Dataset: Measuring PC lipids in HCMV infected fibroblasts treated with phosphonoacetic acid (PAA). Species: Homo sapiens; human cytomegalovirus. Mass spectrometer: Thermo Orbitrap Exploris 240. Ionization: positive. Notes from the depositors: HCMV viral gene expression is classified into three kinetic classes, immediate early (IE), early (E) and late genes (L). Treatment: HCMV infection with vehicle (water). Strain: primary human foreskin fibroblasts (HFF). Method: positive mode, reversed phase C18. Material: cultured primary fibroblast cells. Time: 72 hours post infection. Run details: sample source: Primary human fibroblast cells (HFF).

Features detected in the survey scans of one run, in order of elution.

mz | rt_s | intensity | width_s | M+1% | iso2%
830.775 | 790 | 4.9e5 | 5 | 50 | -
1000.926 | 790 | 3.8e5 | 9 | 72 | -
1028.958 | 790 | 2.9e5 | 9 | 72 | -
1014.942 | 790 | 2.5e5 | 8 | - | -
914.853 | 790 | 8.9e4 | 9 | - | -
1038.944 | 790 | 8.2e4 | 14 | - | -
782.770 | 791 | 1.8e5 | 9 | - | -
485.467 | 791 | 8.4e4 | 32 | - | -
685.436 | 791 | 7.8e4 | 20 | - | -
705.421 | 791 | 7.5e4 | 14 | - | -
295.190 | 791 | 7.0e4 | 5 | - | -
703.636 | 792 | 2.4e5 | 5 | - | -
740.728 | 792 | 1.6e5 | 4 | 69 | -
1008.895 | 792 | 1.3e5 | 12 | 91 | -
915.858 | 792 | 1.0e5 | 6 | - | -
754.743 | 792 | 9.6e4 | 5 | - | -
864.838 | 793 | 6.1e5 | 6 | 75 | 14
948.931 | 793 | 3.6e5 | 6 | 62 | -
906.885 | 793 | 3.1e5 | 6 | 52 | -
963.835 | 793 | 1.2e5 | 10 | 81 | -
419.316 | 793 | 8.7e4 | 32 | - | -
575.175 | 793 | 8.7e4 | 12 | - | -
994.859 | 793 | 8.5e4 | 5 | - | -
240.232 | 793 | 7.6e4 | 10 | - | -
207.186 | 793 | 7.6e4 | 24 | - | -
300.072 | 793 | 6.3e4 | 14 | - | -
934.916 | 794 | 2.4e5 | 7 | 69 | -
920.863 | 794 | 1.8e5 | 8 | 73 | -
920.900 | 794 | 1.7e5 | 6 | 73 | -
1119.929 | 794 | 1.6e5 | 5 | 61 | -
520.399 | 794 | 1.2e5 | 59 | - | -
869.793 | 794 | 9.7e4 | 7 | - | -
1030.970 | 794 | 9.6e4 | 12 | - | -
780.759 | 795 | 8.3e5 | 6 | 60 | -
794.774 | 795 | 6.1e5 | 6 | 75 | -
762.712 | 795 | 3.1e5 | 5 | 49 | -
745.626 | 795 | 2.9e5 | 5 | - | -
1431.361 | 795 | 1.9e5 | 4 | 123 | -
1068.990 | 795 | 1.4e5 | 13 | - | -
876.802 | 795 | 8.1e4 | 15 | - | -
801.731 | 796 | 2.7e5 | 5 | - | -
800.728 | 796 | 2.6e5 | 6 | - | -
946.880 | 796 | 2.2e5 | 9 | 68 | -
1437.318 | 796 | 1.1e5 | 4 | - | -
932.901 | 796 | 1.1e5 | 6 | - | -
846.802 | 796 | 1.1e5 | 9 | - | -
884.822 | 796 | 7.8e4 | 5 | - | -
800.594 | 796 | 6.8e4 | 10 | - | -
278.245 | 796 | 6.5e4 | 11 | - | -
890.854 | 797 | 2.1e5 | 8 | 67 | -
842.775 | 797 | 1.4e5 | 4 | - | -
974.948 | 797 | 1.1e5 | 10 | 80 | -
515.891 | 797 | 1.1e5 | 92 | - | -
1054.972 | 797 | 9.3e4 | 8 | 103 | -
960.930 | 797 | 7.1e4 | 5 | - | -
732.553 | 798 | 7.9e4 | 8 | - | -
984.895 | 799 | 3.4e5 | 11 | 67 | -
872.651 | 799 | 8.7e4 | 20 | - | -
907.260 | 799 | 8.3e4 | 17 | - | -
533.439 | 799 | 7.7e4 | 21 | - | -
719.437 | 799 | 7.0e4 | 17 | - | -
806.775 | 800 | 4.3e5 | 7 | 80 | -
1069.993 | 800 | 1.3e5 | 11 | - | -
1027.946 | 800 | 1.0e5 | 11 | - | -
771.642 | 800 | 1.0e5 | 6 | 79 | -
1012.907 | 800 | 9.3e4 | 5 | - | -
834.806 | 801 | 7.0e5 | 6 | 67 | 26
755.668 | 801 | 5.2e5 | 6 | 75 | 13
820.790 | 801 | 4.5e5 | 6 | 54 | -
950.911 | 801 | 1.8e5 | 6 | 71 | -
965.930 | 801 | 1.0e5 | 7 | - | -
973.899 | 801 | 9.8e4 | 9 | - | -
311.235 | 801 | 8.4e4 | 12 | - | -
1145.944 | 801 | 8.1e4 | 6 | - | -
712.486 | 801 | 7.8e4 | 13 | - | -
545.439 | 801 | 7.1e4 | 13 | - | -
908.864 | 802 | 4.4e5 | 7 | 58 | 20
992.955 | 802 | 2.6e5 | 8 | 55 | -
964.927 | 802 | 1.1e5 | 5 | - | -
591.436 | 802 | 8.1e4 | 28 | - | -
826.744 | 803 | 1.6e5 | 6 | - | -
318.244 | 803 | 1.0e5 | 13 | - | -
210.185 | 803 | 8.0e4 | 8 | - | -
236.173 | 803 | 7.2e4 | 11 | - | -
760.822 | 803 | 6.9e4 | 5 | - | -
972.896 | 804 | 1.8e5 | 9 | - | -
827.747 | 804 | 1.7e5 | 5 | - | -
940.838 | 805 | 1.3e5 | 5 | - | -
1018.973 | 806 | 6.6e5 | 8 | 68 | 22
821.190 | 806 | 6.5e4 | 12 | - | -
976.926 | 807 | 5.3e5 | 6 | 65 | -
1004.955 | 807 | 4.4e5 | 8 | 52 | 24
990.942 | 807 | 2.8e5 | 7 | 78 | -
217.107 | 807 | 9.5e4 | 34 | - | -
819.517 | 808 | 2.9e5 | 22 | 57 | -
738.712 | 808 | 2.5e5 | 6 | 71 | -
797.658 | 808 | 1.6e5 | 6 | 65 | -
939.835 | 808 | 1.4e5 | 6 | - | -
780.759 | 808 | 1.3e5 | 6 | - | -
822.801 | 808 | 1.3e5 | 10 | - | -
743.668 | 808 | 1.3e5 | 5 | - | -
488.872 | 808 | 1.0e5 | 17 | - | -
550.410 | 808 | 9.5e4 | 28 | - | -
738.549 | 808 | 8.7e4 | 13 | - | -
718.837 | 808 | 6.7e4 | 8 | - | -
606.472 | 808 | 6.4e4 | 17 | - | -
1044.989 | 809 | 8.4e5 | 7 | 83 | 27
1002.942 | 809 | 7.7e5 | 7 | 63 | -
832.790 | 809 | 7.5e5 | 6 | 64 | -
846.806 | 809 | 7.0e5 | 5 | 65 | 20
1017.961 | 809 | 4.8e5 | 7 | - | -
1016.958 | 809 | 4.4e5 | 7 | - | -
803.739 | 809 | 2.9e5 | 6 | 62 | -
966.854 | 809 | 2.2e5 | 5 | - | -
965.851 | 809 | 1.7e5 | 7 | - | -
981.825 | 809 | 1.1e5 | 5 | - | -
206.190 | 809 | 1.0e5 | 21 | - | -
705.421 | 809 | 8.1e4 | 10 | - | -
520.436 | 809 | 7.7e4 | 14 | - | -
707.491 | 809 | 7.3e4 | 12 | - | -
547.418 | 809 | 7.1e4 | 15 | - | -
781.683 | 810 | 6.6e5 | 5 | 60 | 15
1030.973 | 810 | 5.9e5 | 8 | 63 | 31
699.256 | 810 | 8.9e4 | 21 | - | -
834.239 | 811 | 1.6e5 | 21 | - | -
624.847 | 811 | 9.8e4 | 20 | - | -
248.025 | 811 | 9.6e4 | 32 | - | -
447.347 | 811 | 9.4e4 | 34 | - | -
724.534 | 811 | 9.3e4 | 56 | - | -
489.313 | 811 | 8.8e4 | 31 | - | -
778.554 | 812 | 8.5e4 | 13 | - | -
1036.925 | 812 | 8.4e4 | 9 | - | -
762.218 | 812 | 7.9e4 | 16 | - | -
507.424 | 812 | 6.4e4 | 20 | - | -
1029.962 | 812 | 4.4e5 | 6 | - | -
1028.958 | 812 | 3.7e5 | 9 | - | -
908.900 | 812 | 8.6e4 | 5 | - | -
1071.005 | 813 | 4.8e5 | 8 | 84 | 31
1056.989 | 813 | 4.0e5 | 5 | 61 | -
1042.974 | 813 | 3.3e5 | 7 | 58 | -
764.728 | 813 | 1.9e5 | 6 | 49 | -
225.209 | 813 | 1.6e5 | 93 | - | -
991.867 | 813 | 1.5e5 | 6 | 77 | -
950.947 | 813 | 1.5e5 | 5 | - | -
1010.910 | 813 | 1.4e5 | 17 | 72 | -
866.854 | 813 | 1.4e5 | 6 | 80 | -
691.405 | 813 | 8.2e4 | 9 | - | -
612.182 | 813 | 8.1e4 | 20 | - | -
872.651 | 813 | 7.9e4 | 5 | - | -
906.847 | 813 | 6.9e4 | 7 | - | -
845.795 | 814 | 1.4e5 | 7 | - | -
726.502 | 814 | 1.2e5 | 12 | - | -
496.420 | 814 | 8.6e4 | 30 | - | -
306.290 | 814 | 8.4e4 | 11 | - | -
887.842 | 814 | 8.1e4 | 4 | - | -
544.138 | 814 | 7.7e4 | 19 | - | -
266.223 | 814 | 7.5e4 | 13 | - | -
802.743 | 815 | 3.6e5 | 6 | - | -
844.790 | 815 | 1.2e5 | 6 | - | -
872.818 | 815 | 8.2e4 | 6 | - | -
295.190 | 815 | 6.6e4 | 6 | - | -
892.869 | 816 | 2.0e5 | 7 | 63 | -
948.895 | 817 | 1.1e5 | 6 | - | -
976.964 | 817 | 9.4e4 | 4 | 89 | -
962.946 | 817 | 9.2e4 | 6 | - | -
922.857 | 818 | 4.3e5 | 7 | 75 | -
538.539 | 818 | 1.8e5 | 18 | - | -
964.905 | 818 | 1.7e5 | 5 | - | -
1006.954 | 818 | 1.3e5 | 4 | - | -
768.759 | 819 | 1.6e5 | 6 | - | -
731.668 | 819 | 1.3e5 | 4 | - | -
545.438 | 819 | 7.9e4 | 8 | - | -
974.911 | 820 | 2.4e5 | 8 | 90 | -
918.884 | 820 | 2.1e5 | 8 | - | -
871.648 | 820 | 1.8e5 | 8 | - | -
1462.410 | 820 | 1.5e5 | 4 | - | -
781.750 | 820 | 1.2e5 | 11 | - | -
596.609 | 820 | 1.0e5 | 60 | - | -
582.862 | 820 | 9.4e4 | 8 | - | -
556.441 | 820 | 8.5e4 | 14 | - | -
1098.024 | 820 | 7.7e4 | 11 | - | -
533.403 | 820 | 7.1e4 | 10 | - | -
431.238 | 820 | 7.0e4 | 15 | - | -
536.165 | 820 | 6.7e4 | 9 | - | -
589.190 | 820 | 6.4e4 | 7 | - | -
948.872 | 821 | 7.2e5 | 5 | 68 | -
1492.377 | 821 | 5.2e5 | 4 | 109 | -
773.657 | 821 | 4.8e5 | 6 | 62 | -
828.759 | 821 | 3.9e5 | 5 | 73 | -
1147.959 | 821 | 3.5e5 | 5 | 82 | 51
507.387 | 821 | 3.0e5 | 150 | - | -
1012.927 | 821 | 2.9e5 | 9 | 64 | 34
653.675 | 821 | 1.8e5 | 21 | - | -
893.658 | 821 | 1.8e5 | 4 | - | -
439.462 | 821 | 1.6e5 | 8 | - | -
1018.954 | 821 | 1.3e5 | 4 | - | -
1143.005 | 821 | 1.3e5 | 5 | - | -
778.589 | 821 | 1.3e5 | 38 | - | -
423.326 | 821 | 1.2e5 | 12 | - | -
1033.972 | 821 | 1.1e5 | 5 | - | -
